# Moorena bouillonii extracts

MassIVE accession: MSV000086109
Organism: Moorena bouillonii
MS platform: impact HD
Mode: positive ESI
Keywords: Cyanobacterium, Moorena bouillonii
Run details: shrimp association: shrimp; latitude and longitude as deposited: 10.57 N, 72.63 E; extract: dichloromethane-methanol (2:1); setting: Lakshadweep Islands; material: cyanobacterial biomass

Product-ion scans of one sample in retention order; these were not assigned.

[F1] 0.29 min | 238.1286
91.0229 (20), 103.0261 (13), 105.0415 (51), 106.0443 (10), 108.0287 (27), 121.0383 (43), 123.0535 (13), 133.0094 (10), 133.0397 (204), 134.0462 (30), 135.0191 (72), 135.0553 (45), 136.0270 (67), 146.0713 (12), 147.0809 (38), 148.0530 (40), 148.0883 (16), 151.0525 (999), 152.0561 (82), 161.0380 (65), 163.0778 (135), 164.0820 (15), 165.0699 (32), 178.1023 (346), 179.1061 (31), 193.0669 (28)

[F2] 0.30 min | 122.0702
65.0050 (21), 77.0056 (449), 78.0124 (48), 79.0219 (450), 80.0229 (27), 81.0011 (37), 91.0238 (476), 92.0291 (52), 95.0191 (130), 99.9188 (22), 102.0192 (17), 103.0253 (519), 104.0293 (73), 105.0150 (113), 105.0412 (999), 106.0173 (18), 106.0434 (135), 107.0222 (23), 107.0445 (17), 117.0290 (23), 122.0714 (41)

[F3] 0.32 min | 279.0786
65.0046 (26), 80.0175 (16), 92.0192 (270), 93.0260 (30), 95.0303 (52), 105.0415 (140), 107.0313 (17), 108.0163 (661), 109.0196 (42), 110.0326 (29), 121.0378 (27), 122.0448 (100), 123.0517 (31), 124.0608 (999), 125.0457 (27), 125.0636 (56), 134.0722 (19), 155.9891 (471), 156.9912 (23), 157.9859 (20), 169.0558 (14), 186.0137 (286), 187.0141 (28), 195.0737 (30), 196.0748 (20), 204.0261 (544), 205.0294 (24), 206.0227 (27), 213.0967 (200), 214.0997 (26), 231.0919 (23), 261.1248 (20), 261.9793 (97), 262.9848 (13), 277.0037 (136), 279.0780 (96)

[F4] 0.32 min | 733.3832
88.0447 (24), 134.0560 (15), 148.0889 (999), 149.0920 (101), 150.0683 (34), 196.0789 (10), 222.0601 (32), 247.1649 (57), 275.1622 (62), 276.1689 (10), 282.1204 (84), 283.1246 (15), 308.1181 (39), 326.1273 (22), 346.2051 (17), 390.2348 (12), 441.1992 (22), 459.2078 (256), 460.2094 (56), 461.2106 (13), 556.2988 (49), 557.3030 (21), 715.3680 (22), 733.3832 (91)

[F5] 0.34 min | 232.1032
59.9558 (115), 91.0231 (23), 95.0180 (24), 103.0254 (23), 105.0420 (165), 109.0013 (20), 111.0171 (29), 116.0259 (999), 117.0279 (48), 118.0214 (29), 121.0379 (40), 131.0603 (20), 133.0764 (28), 143.0595 (22), 146.0729 (20), 151.1012 (32), 156.0741 (27), 157.0814 (49), 158.0744 (20), 161.0342 (22), 161.0885 (25), 172.0942 (771), 173.0956 (73), 174.0974 (38), 185.0433 (23), 187.0573 (24), 193.0483 (21), 195.0241 (21), 200.0889 (25), 201.0871 (35), 202.0981 (49), 222.0842 (31), 229.1310 (30), 230.1208 (23), 230.1406 (28), 232.1027 (51)

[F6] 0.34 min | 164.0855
77.0060 (34), 79.0217 (136), 80.0251 (11), 95.0198 (42), 103.0254 (261), 104.0297 (19), 105.0157 (36), 105.0413 (999), 106.0449 (97), 144.0198 (15)

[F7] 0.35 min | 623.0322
114.0640 (253), 142.0625 (271), 164.0851 (57), 269.9245 (36), 289.9318 (51), 331.9447 (98), 351.9519 (65), 353.9488 (39), 393.9635 (182), 413.9707 (112), 415.9673 (119), 455.9825 (153), 457.9798 (51), 475.9901 (171), 477.9856 (309), 478.9851 (37), 540.0042 (898), 541.0062 (101), 558.0161 (278), 623.0322 (999)

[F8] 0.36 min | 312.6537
86.0653 (32), 105.0411 (58), 111.9943 (74), 114.0644 (82), 117.0294 (15), 121.0387 (25), 123.0543 (12), 132.0562 (29), 133.0635 (30), 135.0557 (99), 136.0573 (11), 142.0619 (21), 149.0606 (79), 161.0360 (20), 164.0856 (999), 165.0897 (109), 192.0831 (142), 193.0851 (17), 220.0827 (12), 269.1152 (10), 289.0880 (15), 310.2050 (19)

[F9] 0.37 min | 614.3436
137.0358 (17), 150.0684 (37), 163.0779 (14), 164.0855 (53), 178.1026 (999), 179.0506 (58), 179.1061 (126), 210.0950 (92), 211.0991 (13), 224.1123 (52), 275.1263 (11), 306.1595 (65), 307.1616 (15), 359.1888 (14), 377.2363 (222), 378.2398 (63), 405.2324 (170), 406.2356 (48), 614.3436 (94)

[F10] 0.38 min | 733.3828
88.0447 (149), 98.0304 (57), 131.0248 (43), 134.0717 (643), 135.0749 (55), 144.0428 (27), 176.0502 (80), 208.0793 (93), 210.0956 (135), 233.1487 (289), 234.1524 (38), 236.0763 (160), 261.1460 (156), 262.1505 (27), 279.1585 (28), 308.1161 (58), 312.1483 (61), 332.1871 (194), 333.1922 (42), 340.1450 (191), 341.1487 (36), 348.2197 (24), 358.1563 (122), 359.1577 (34), 376.2148 (99), 377.2182 (24), 398.1553 (24), 455.2135 (183), 456.2156 (47), 473.2242 (999), 474.2269 (286), 475.2292 (51), 572.2940 (45), 715.3717 (73), 716.3764 (37), 733.3837 (129)

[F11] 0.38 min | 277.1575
79.0223 (51), 91.0232 (48), 103.0254 (78), 105.0414 (999), 106.0444 (75), 107.0202 (17), 108.0161 (13), 110.0319 (24), 117.0429 (13), 121.0383 (13), 121.0773 (16), 123.0531 (20), 124.0600 (12), 129.0431 (19), 135.0533 (11), 147.0347 (13), 158.0766 (30), 159.0579 (12), 159.0951 (24), 160.0954 (12), 164.1199 (12), 173.0496 (17), 173.0856 (48), 175.0981 (13), 186.0140 (19), 188.0936 (12), 189.1070 (14), 195.0730 (15), 204.0246 (20), 245.0944 (14), 246.1695 (15), 259.9795 (36), 261.9774 (27), 275.0048 (34), 275.2123 (11), 277.1573 (424)

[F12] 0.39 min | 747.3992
88.0446 (45), 98.0304 (16), 131.0241 (10), 133.0636 (25), 148.0889 (999), 149.0923 (111), 176.0504 (19), 208.0795 (24), 210.0955 (35), 236.0763 (40), 247.1663 (51), 275.1628 (50), 308.1170 (13), 312.1497 (13), 340.1453 (45), 341.1491 (11), 346.2037 (37), 347.2068 (10), 358.1573 (32), 390.2321 (19), 455.2131 (47), 456.2175 (12), 473.2242 (294), 474.2274 (87), 475.2310 (15), 729.3858 (25), 730.3899 (12), 747.3981 (81)
